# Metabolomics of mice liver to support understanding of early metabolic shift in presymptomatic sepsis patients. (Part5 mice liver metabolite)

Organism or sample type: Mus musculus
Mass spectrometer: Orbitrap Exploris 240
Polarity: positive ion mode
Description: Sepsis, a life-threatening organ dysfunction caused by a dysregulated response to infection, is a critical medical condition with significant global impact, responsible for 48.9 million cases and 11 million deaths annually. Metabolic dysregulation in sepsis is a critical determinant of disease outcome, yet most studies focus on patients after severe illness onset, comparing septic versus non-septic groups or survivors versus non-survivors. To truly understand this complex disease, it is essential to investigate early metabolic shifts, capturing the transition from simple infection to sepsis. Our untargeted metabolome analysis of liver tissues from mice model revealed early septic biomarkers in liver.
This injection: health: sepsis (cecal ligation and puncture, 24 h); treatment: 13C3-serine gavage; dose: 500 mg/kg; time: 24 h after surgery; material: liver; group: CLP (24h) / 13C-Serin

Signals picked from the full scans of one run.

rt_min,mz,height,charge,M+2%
6.16,644.336,3.8e5,-,-
6.16,508.544,3.7e5,-,-
6.16,227.079,3.7e5,-,-
6.16,387.295,3.5e5,-,-
6.16,336.232,3.0e5,-,-
6.16,553.312,3.0e5,-,-
6.16,460.761,2.6e5,-,-
6.16,695.882,2.5e5,2,-
6.16,704.116,2.5e5,-,-
6.16,696.133,2.4e5,-,-
6.16,392.904,2.3e5,-,-
6.16,400.202,2.3e5,-,-
6.16,508.296,2.3e5,-,-
6.16,703.866,2.2e5,2,-
6.16,668.897,2.1e5,-,-
6.16,282.170,1.6e5,-,-
6.16,364.214,1.5e5,-,-
6.16,563.294,1.5e5,2,-
6.16,891.527,1.4e5,-,-
6.16,646.333,1.4e5,3,-
6.16,179.128,1.3e5,-,-
6.16,563.494,1.1e5,-,-
6.16,185.165,9.0e4,-,-
6.16,184.144,8.3e4,-,-
6.18,302.219,6.7e5,-,-
6.18,247.165,6.6e5,-,-
6.18,368.229,6.5e5,1,-
6.18,465.798,6.4e5,2,-
6.18,532.061,5.0e5,-,-
6.18,712.395,4.3e5,-,-
6.18,328.732,3.7e5,-,-
6.18,554.797,2.8e5,-,-
6.18,370.200,2.5e5,-,-
6.18,570.117,2.3e5,-,-
6.18,107.070,2.1e5,-,-
6.18,712.896,1.8e5,-,-
6.18,563.957,1.7e5,3,-
6.18,726.050,1.3e5,3,-
6.18,230.158,1.3e5,-,-
6.18,445.636,9.4e4,3,-
6.19,712.645,4.2e5,-,-
6.19,712.144,2.8e5,-,-
6.19,570.316,2.4e5,-,-
6.19,144.065,2.3e5,-,-
6.19,642.360,1.7e5,-,-
6.19,434.256,1.6e5,-,-
6.19,345.213,1.2e5,-,-
6.19,87.044,1.2e5,-,-
6.20,166.086,5.2e5,-,-
6.20,439.267,4.2e5,-,-
6.20,209.138,3.4e5,-,-
6.20,410.719,3.3e5,2,-
6.20,274.176,3.0e5,-,-
6.20,259.105,2.9e5,-,-
6.20,296.158,2.6e5,-,-
6.20,454.227,2.3e5,-,-
6.20,541.649,1.8e5,3,-
6.20,185.128,1.8e5,-,-
6.20,635.692,1.8e5,3,-
6.20,671.373,1.6e5,-,-
6.20,177.076,8.2e4,-,-
6.21,473.761,5.3e5,2,-
6.21,594.846,4.9e5,2,-
6.21,289.116,2.5e5,-,-
6.21,638.162,2.4e5,-,-
6.21,797.451,2.2e5,-,-
6.21,638.562,1.9e5,-,-
6.21,669.708,1.6e5,3,-
6.21,646.303,1.4e5,-,-
6.21,649.348,1.3e5,3,-
6.21,797.200,1.3e5,-,-
6.21,579.799,1.3e5,2,-
6.21,243.134,1.2e5,-,-
6.21,638.763,1.2e5,-,-
6.21,168.100,1.1e5,-,-
6.22,599.391,8.6e5,1,-
6.22,371.716,7.0e5,2,-
6.22,300.700,6.9e5,2,-
6.22,569.312,5.0e5,2,-
6.22,456.282,4.8e5,1,-
6.22,593.345,3.4e5,3,-
6.22,316.175,2.8e5,-,-
6.22,190.050,2.6e5,-,-
6.22,472.324,2.4e5,-,-
6.22,462.890,2.3e5,3,-
6.22,693.831,1.4e5,-,-
6.22,608.010,1.3e5,-,-
6.22,109.101,9.1e4,-,-
6.23,509.793,8.1e5,2,-
6.23,616.855,4.9e5,2,-
6.23,535.064,4.3e5,-,-
6.23,534.813,3.3e5,2,-
6.23,549.986,3.2e5,3,-
6.23,411.573,2.7e5,-,-
6.23,712.749,2.5e5,3,-
6.23,374.239,2.5e5,-,-
6.23,357.212,1.5e5,-,-
6.23,559.320,1.5e5,-,-
6.23,73.065,1.0e5,-,-
6.23,380.732,9.1e4,-,-
